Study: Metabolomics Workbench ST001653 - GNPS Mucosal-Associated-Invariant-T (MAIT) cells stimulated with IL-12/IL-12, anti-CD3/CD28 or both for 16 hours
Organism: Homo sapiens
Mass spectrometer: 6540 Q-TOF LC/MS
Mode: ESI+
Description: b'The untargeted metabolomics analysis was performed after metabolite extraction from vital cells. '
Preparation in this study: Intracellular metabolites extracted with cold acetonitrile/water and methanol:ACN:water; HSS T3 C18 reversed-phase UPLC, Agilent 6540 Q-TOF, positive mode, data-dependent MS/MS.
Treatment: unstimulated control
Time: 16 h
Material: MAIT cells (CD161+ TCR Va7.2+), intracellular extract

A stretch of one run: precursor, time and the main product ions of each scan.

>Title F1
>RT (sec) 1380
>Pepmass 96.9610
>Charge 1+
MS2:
{62.963, 100%}
{62.998, 7%}
{63.021, 3%}
{63.078, 16%}

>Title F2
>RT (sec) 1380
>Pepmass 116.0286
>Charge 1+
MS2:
{68.006, 100%}
{70.066, 55%}
{70.080, 17%}
{76.928, 21%}
{86.015, 51%}
{91.957, 78%}
{91.976, 13%}
{92.009, 4%}

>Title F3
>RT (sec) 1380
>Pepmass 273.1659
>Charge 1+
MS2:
{96.997, 76%}
{109.903, 100%}
{109.949, 10%}
{135.001, 43%}
{171.909, 77%}
{172.862, 16%}
{185.091, 32%}
{202.058, 10%}
{238.864, 73%}
{273.162, 95%}

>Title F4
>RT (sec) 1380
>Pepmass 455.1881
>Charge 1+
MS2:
{80.947, 100%}
{82.943, 21%}
{107.965, 28%}
{187.062, 23%}
{230.099, 17%}
{251.888, 36%}
{376.804, 38%}
{383.782, 43%}
{399.705, 26%}
{455.189, 63%}

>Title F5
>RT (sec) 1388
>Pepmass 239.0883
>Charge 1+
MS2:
{62.010, 17%}
{64.977, 68%}
{80.050, 100%}
{89.057, 81%}
{118.918, 25%}
{139.887, 55%}
{162.908, 83%}
{172.864, 35%}
{180.922, 87%}
{204.903, 72%}

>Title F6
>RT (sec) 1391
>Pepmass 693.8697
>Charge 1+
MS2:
{211.994, 100%}
{401.066, 74%}
{491.201, 59%}
{509.858, 95%}
{517.781, 49%}
{526.735, 64%}
{603.737, 42%}
{622.708, 57%}
{631.065, 30%}
{650.643, 34%}

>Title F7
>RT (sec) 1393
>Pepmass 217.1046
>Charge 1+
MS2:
{72.935, 33%}
{84.958, 83%}
{101.058, 49%}
{114.969, 76%}
{128.871, 27%}
{134.909, 47%}
{136.931, 100%}
{141.918, 31%}
{156.957, 27%}
{217.103, 79%}

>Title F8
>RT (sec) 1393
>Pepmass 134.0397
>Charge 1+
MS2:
{64.926, 100%}
{64.972, 3%}
{75.000, 63%}
{75.036, 5%}
{94.898, 6%}
{98.959, 25%}
{119.033, 33%}

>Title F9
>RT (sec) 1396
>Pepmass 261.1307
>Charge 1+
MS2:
{113.906, 11%}
{121.903, 13%}
{128.870, 21%}
{147.021, 21%}
{152.900, 22%}
{157.876, 17%}
{180.865, 17%}
{193.910, 11%}
{241.201, 11%}
{261.131, 100%}

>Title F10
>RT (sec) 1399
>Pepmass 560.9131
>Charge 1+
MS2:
{136.051, 46%}
{234.955, 24%}
{395.678, 34%}
{431.255, 66%}
{436.687, 71%}
{475.684, 69%}
{487.348, 100%}
{501.946, 88%}
{515.653, 94%}
{560.908, 60%}

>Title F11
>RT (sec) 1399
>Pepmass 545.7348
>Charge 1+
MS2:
{84.958, 36%}
{136.061, 100%}
{152.055, 40%}
{220.120, 22%}
{415.236, 65%}
{426.167, 23%}
{454.763, 48%}
{482.145, 78%}
{495.162, 78%}
{501.196, 29%}

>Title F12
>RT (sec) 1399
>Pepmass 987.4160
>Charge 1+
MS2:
{166.955, 17%}
{248.074, 26%}
{284.137, 5%}
{379.981, 9%}
{516.801, 15%}
{926.686, 6%}
{927.119, 17%}
{945.613, 7%}
{973.373, 100%}
{973.544, 8%}

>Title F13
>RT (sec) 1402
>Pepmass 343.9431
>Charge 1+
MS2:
{75.044, 57%}
{85.027, 64%}
{96.960, 58%}
{110.036, 67%}
{136.060, 80%}
{220.083, 40%}
{239.872, 42%}
{300.792, 100%}
{300.820, 39%}
{318.814, 47%}

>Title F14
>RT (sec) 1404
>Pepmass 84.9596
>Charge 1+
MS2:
{60.986, 100%}
{61.001, 15%}
{70.873, 4%}
{71.165, 33%}

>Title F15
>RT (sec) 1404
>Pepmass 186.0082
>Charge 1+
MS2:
{72.937, 8%}
{85.945, 12%}
{96.937, 9%}
{96.961, 100%}
{97.963, 16%}
{100.932, 7%}
{100.955, 25%}
{113.985, 6%}
{114.972, 10%}
{130.895, 7%}

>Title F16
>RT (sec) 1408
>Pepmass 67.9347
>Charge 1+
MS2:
{61.041, 100%}

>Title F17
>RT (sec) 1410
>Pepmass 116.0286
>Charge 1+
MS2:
{60.986, 100%}
{61.012, 6%}
{62.982, 31%}
{65.038, 15%}
{72.936, 25%}
{74.934, 20%}
{75.002, 50%}
{88.014, 6%}

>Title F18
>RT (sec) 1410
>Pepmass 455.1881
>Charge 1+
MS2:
{64.927, 40%}
{80.945, 19%}
{85.028, 22%}
{320.748, 72%}
{349.753, 22%}
{350.835, 32%}
{369.776, 25%}
{375.413, 50%}
{419.689, 30%}
{455.188, 100%}

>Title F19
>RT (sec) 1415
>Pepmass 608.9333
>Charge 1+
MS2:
{97.028, 100%}
{136.058, 46%}
{309.995, 75%}
{463.872, 39%}
{505.863, 66%}
{509.579, 34%}
{551.170, 36%}
{558.892, 45%}
{568.823, 34%}
{577.697, 43%}

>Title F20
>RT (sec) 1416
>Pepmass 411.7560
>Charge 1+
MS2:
{97.028, 55%}
{205.086, 15%}
{208.184, 17%}
{278.781, 31%}
{295.755, 43%}
{318.244, 95%}
{337.283, 100%}
{367.732, 19%}
{368.759, 23%}
{394.801, 42%}

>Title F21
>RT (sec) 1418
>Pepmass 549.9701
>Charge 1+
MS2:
{84.960, 45%}
{85.025, 32%}
{136.061, 100%}
{285.117, 16%}
{379.128, 15%}
{439.791, 13%}
{518.918, 24%}
{521.278, 24%}
{531.134, 42%}
{531.958, 38%}

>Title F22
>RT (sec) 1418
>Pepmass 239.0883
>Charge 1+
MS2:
{136.061, 98%}
{136.108, 7%}
{151.921, 53%}
{172.863, 100%}
{176.935, 41%}
{207.099, 73%}
{207.138, 11%}
{207.159, 4%}
{221.072, 41%}
{221.898, 79%}

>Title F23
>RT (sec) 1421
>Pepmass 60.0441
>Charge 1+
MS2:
{60.005, 100%}

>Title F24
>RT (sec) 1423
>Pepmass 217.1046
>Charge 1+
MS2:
{93.974, 71%}
{96.937, 22%}
{96.958, 28%}
{112.926, 58%}
{118.922, 68%}
{131.975, 63%}
{133.926, 34%}
{133.939, 26%}
{136.061, 74%}
{136.929, 100%}

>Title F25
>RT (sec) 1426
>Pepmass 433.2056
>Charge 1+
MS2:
{83.045, 33%}
{136.060, 49%}
{139.118, 24%}
{155.068, 100%}
{217.107, 35%}
{285.939, 25%}
{314.922, 27%}
{342.792, 41%}
{405.668, 94%}
{415.784, 48%}

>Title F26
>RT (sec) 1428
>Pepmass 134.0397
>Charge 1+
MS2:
{60.986, 77%}
{61.009, 4%}
{62.982, 97%}
{63.004, 7%}
{64.926, 33%}
{75.001, 100%}
{106.052, 16%}
{118.919, 47%}
{119.035, 51%}

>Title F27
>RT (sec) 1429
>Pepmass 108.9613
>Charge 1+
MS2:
{65.039, 77%}
{66.927, 16%}
{67.935, 59%}
{68.982, 100%}
{70.942, 83%}
{70.966, 9%}
{81.938, 25%}
{92.045, 19%}
{96.039, 27%}
{98.946, 7%}

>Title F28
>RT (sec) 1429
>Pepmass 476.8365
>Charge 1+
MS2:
{75.968, 17%}
{136.060, 100%}
{137.156, 10%}
{177.790, 10%}
{183.995, 10%}
{314.870, 31%}
{354.264, 20%}
{370.201, 56%}
{378.771, 31%}
{422.419, 13%}

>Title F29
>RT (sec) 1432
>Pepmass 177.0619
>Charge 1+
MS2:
{78.982, 42%}
{105.030, 49%}
{105.058, 5%}
{118.921, 13%}
{120.954, 100%}
{133.908, 21%}
{136.928, 63%}
{138.964, 24%}
{150.078, 42%}
{177.061, 51%}

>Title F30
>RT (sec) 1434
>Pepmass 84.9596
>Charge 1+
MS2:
{78.484, 100%}
{78.507, 18%}
{78.523, 5%}
{84.958, 55%}

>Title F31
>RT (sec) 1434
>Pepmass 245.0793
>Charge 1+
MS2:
{84.958, 17%}
{96.935, 22%}
{113.908, 100%}
{133.922, 52%}
{158.000, 19%}
{158.900, 66%}
{170.059, 15%}
{188.906, 26%}
{205.808, 11%}
{231.291, 18%}

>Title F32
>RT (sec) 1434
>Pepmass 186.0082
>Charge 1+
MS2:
{72.935, 11%}
{74.931, 8%}
{85.945, 30%}
{96.960, 100%}
{97.966, 8%}
{100.933, 8%}
{100.955, 16%}
{101.964, 28%}
{114.969, 5%}
{126.971, 6%}

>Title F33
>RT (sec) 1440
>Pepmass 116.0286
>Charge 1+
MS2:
{60.986, 72%}
{61.928, 77%}
{62.983, 24%}
{71.928, 59%}
{72.938, 100%}
{72.965, 6%}
{75.001, 63%}
{102.035, 9%}
